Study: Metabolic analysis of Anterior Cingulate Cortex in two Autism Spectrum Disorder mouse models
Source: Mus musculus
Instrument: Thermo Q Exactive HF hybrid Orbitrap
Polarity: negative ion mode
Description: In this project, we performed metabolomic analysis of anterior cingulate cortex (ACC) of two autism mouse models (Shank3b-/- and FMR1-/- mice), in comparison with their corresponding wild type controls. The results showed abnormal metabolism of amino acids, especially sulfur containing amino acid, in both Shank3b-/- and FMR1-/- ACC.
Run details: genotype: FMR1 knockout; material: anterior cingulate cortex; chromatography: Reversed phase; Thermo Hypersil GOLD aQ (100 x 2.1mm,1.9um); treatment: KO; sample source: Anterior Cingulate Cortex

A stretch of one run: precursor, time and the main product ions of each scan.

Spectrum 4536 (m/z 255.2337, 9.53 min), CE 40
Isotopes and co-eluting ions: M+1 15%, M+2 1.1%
255.2336	999
63.8078	10

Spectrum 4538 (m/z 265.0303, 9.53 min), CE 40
265.0317	310
220.9014	193
206.0049	153
142.9253	635
133.0093	999
77.9042	153
52.9594	172

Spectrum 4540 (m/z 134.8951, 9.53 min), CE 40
134.8950	999
99.9263	65

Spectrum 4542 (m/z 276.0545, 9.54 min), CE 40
197.7239	377
131.0140	999
130.0177	944
75.5042	338
66.8365	368
62.5214	384

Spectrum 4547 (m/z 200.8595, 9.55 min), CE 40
200.8596	657
100.9262	38
99.9261	999
59.0140	101

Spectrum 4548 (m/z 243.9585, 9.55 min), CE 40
243.9592	429
199.8509	83
167.9317	51
160.8907	56
143.9250	93
142.9252	999
141.9290	380
133.1646	48

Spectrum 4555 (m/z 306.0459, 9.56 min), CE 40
302.2906	395
288.0350	867
198.2170	407
175.0216	619
174.0248	999
89.0065	410

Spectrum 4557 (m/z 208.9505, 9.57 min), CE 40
208.9509	415
178.9110	999
140.8500	141
107.9263	179
85.8685	148
59.0139	375
51.0070	145

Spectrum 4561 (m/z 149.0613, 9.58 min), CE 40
119.6581	999

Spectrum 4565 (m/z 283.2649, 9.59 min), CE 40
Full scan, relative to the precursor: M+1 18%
283.3383	7
283.3219	5
283.2649	999
283.1860	6

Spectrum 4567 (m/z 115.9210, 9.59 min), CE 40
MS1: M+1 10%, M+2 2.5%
115.9210	999
100.9264	11
99.9261	399

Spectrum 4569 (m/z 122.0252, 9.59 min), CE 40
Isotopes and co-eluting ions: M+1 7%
122.0250	848
94.0301	999
66.0351	411

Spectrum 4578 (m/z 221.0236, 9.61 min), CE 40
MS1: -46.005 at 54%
221.0233	999
172.8951	44
121.0544	42
89.0024	107
59.0141	113

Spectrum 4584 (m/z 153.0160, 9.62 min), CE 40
153.0164	182
133.0095	999
129.5257	42
114.1756	46
83.9894	54
57.2249	48

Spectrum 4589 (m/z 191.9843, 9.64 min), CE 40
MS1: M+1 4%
188.7798	27
116.1525	24
107.9266	32
59.0140	999

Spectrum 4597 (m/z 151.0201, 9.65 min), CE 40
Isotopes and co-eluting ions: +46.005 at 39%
151.0210	98
136.0171	339
132.0131	421
131.0144	999
129.9112	92
118.8999	101

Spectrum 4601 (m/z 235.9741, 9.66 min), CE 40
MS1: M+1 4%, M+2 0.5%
235.9741	49
208.9511	31
191.9845	85
59.0140	999

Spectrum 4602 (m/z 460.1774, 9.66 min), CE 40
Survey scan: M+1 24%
408.7798	818
306.0748	999
143.0466	993
108.5574	775
108.3939	650
65.2229	752
56.7053	706
50.1269	682

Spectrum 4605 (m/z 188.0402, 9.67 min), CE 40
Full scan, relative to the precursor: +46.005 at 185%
143.9336	999
126.9311	158
115.9206	171
99.9261	299
73.0780	145

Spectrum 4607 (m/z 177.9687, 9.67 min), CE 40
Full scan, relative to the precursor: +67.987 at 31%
102.0974	34
91.9318	33
90.9242	43
65.0436	26
59.0140	999
53.9515	28
50.0567	29

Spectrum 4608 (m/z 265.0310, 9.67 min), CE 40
265.0317	211
220.9032	225
142.9256	740
133.0095	999
131.0144	214

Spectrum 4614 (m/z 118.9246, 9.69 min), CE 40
118.9246	999
101.9307	11
101.9241	59
99.9259	19
52.9226	7

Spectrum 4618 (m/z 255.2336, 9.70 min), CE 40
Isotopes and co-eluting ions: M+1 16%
255.2336	999
63.8078	11

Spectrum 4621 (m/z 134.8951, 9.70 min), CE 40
134.8950	999
124.0943	8
99.9260	64
78.9547	6

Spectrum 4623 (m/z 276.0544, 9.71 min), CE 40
276.0529	835
232.0470	396
145.0296	478
139.1377	218
138.8313	227
131.0137	999
130.0172	940
100.1257	217
96.0862	212
57.0733	254

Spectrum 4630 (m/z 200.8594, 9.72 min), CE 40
200.8596	712
100.9262	34
99.9261	999
59.0140	93

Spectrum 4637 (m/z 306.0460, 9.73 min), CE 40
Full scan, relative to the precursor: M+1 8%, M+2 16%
302.2931	990
288.0351	974
175.0210	999
174.0239	612

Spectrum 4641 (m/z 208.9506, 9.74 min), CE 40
208.9514	208
178.9117	999
177.9039	117
107.9268	144
59.0141	186

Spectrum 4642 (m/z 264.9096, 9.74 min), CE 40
264.9100	781
239.1799	158
221.0239	241
142.9253	750
133.0094	999
109.0416	169
73.0803	162
68.0470	145

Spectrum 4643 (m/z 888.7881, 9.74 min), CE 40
616.8321	373
302.3113	999
302.2700	703
181.1886	282
128.0360	942
123.9661	270
116.0866	281
96.0090	355
90.9027	309
89.9379	309

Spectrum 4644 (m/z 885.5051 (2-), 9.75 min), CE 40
999.9856	125
954.3929	137
941.3749	153
938.4486	140
935.9906	157
935.6292	128
914.7976	108
914.4229	128
904.0141	111
876.4061	139
875.4152	188
870.8885	117
866.7294	140
849.9460	130
840.9645	125
822.3257	125
766.3635	182
255.1487	138
241.1668	177
238.0823	110
237.1366	191
198.0890	207
194.0956	130
184.1096	320
184.0735	201
181.0981	146
181.0626	179
180.0785	312
166.0629	143
153.0674	123
141.0677	241
129.0398	114
128.0357	999
127.0518	474
124.0407	160
123.0568	181

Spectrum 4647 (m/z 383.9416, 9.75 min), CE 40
247.2411	328
235.9735	660
80.9650	303
60.0747	307
59.0139	999

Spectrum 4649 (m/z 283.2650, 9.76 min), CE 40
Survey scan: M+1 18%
283.2649	999
70.8155	11

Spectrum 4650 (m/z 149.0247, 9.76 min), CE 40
135.7795	836
99.6158	867
82.5485	911
79.4309	875
59.3429	831
54.5070	999

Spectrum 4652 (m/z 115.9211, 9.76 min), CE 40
115.9210	999
100.9262	12
99.9260	405

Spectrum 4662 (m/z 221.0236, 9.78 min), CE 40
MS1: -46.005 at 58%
221.0236	999
177.9672	41
172.9450	43
166.7918	45
142.9247	59
89.0025	84
59.0139	64

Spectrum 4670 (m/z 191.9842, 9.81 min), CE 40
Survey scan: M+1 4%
154.4381	26
107.9269	62
67.1152	24
64.1594	23
59.0141	999

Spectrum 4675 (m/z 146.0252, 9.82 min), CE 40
146.0250	999
90.1328	62
60.9783	57

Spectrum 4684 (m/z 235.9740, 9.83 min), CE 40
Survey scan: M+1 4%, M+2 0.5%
235.9741	48
208.9513	28
191.9845	85
59.0140	999

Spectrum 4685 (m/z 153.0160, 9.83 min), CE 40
153.0166	138
148.0164	50
133.0096	999
67.9824	53
62.0012	50
